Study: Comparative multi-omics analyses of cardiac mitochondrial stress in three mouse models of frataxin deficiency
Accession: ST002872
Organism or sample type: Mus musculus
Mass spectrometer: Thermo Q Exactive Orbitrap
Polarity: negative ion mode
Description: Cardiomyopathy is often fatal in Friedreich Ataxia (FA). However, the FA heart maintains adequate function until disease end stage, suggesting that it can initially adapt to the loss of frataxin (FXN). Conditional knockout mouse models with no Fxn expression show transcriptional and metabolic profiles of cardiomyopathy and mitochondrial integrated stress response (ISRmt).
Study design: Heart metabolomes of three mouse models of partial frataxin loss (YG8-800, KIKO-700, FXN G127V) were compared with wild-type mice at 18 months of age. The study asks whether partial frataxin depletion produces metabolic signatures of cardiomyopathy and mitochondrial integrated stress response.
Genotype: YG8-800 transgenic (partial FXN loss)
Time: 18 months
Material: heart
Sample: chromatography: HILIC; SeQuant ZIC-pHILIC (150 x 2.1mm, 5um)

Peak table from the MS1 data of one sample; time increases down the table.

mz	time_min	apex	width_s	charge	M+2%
544.345	8.87	4.8e4	5	-	-
239.077	8.87	2.8e4	21	-	-
148.040	8.87	2.4e4	89	-	-
343.187	8.89	2.7e5	6	1	-
198.090	8.89	9.4e4	6	-	-
150.001	8.89	6.5e4	123	-	-
225.109	8.89	4.1e4	5	-	-
171.077	8.89	3.8e4	21	-	-
160.025	8.89	2.5e4	12	-	-
341.171	8.91	1.3e5	11	1	-
237.098	8.91	1.3e5	12	-	-
360.130	8.91	8.6e4	7	-	-
423.175	8.91	8.4e4	7	-	-
327.129	8.91	5.1e4	14	-	-
319.143	8.91	4.6e4	5	-	-
139.999	8.91	4.3e4	61	-	-
155.082	8.91	4.2e4	11	-	-
346.162	8.91	4.0e4	5	-	-
339.192	8.91	3.4e4	10	-	-
308.099	8.91	3.4e4	10	-	-
384.125	8.91	3.1e4	22	-	-
354.083	8.91	2.4e4	6	-	-
272.097	8.93	2.8e4	76	-	-
347.033	8.93	2.7e4	5	-	-
209.024	8.93	2.3e4	12	-	-
391.154	8.95	4.7e4	9	-	-
213.053	8.95	2.8e4	10	-	-
278.043	8.95	2.3e4	8	-	-
242.052	8.97	1.7e5	10	-	-
265.044	8.97	9.8e4	8	-	-
383.122	8.97	7.0e4	8	-	-
246.057	8.97	5.8e4	49	-	-
284.051	8.97	4.5e4	9	-	-
272.054	8.97	4.2e4	10	-	-
375.104	8.97	3.8e4	9	-	-
119.030	8.97	3.4e4	40	-	-
202.048	8.97	2.8e4	5	-	-
177.033	8.97	2.7e4	51	-	-
174.992	8.97	2.6e4	50	-	-
231.023	8.97	2.4e4	5	-	-
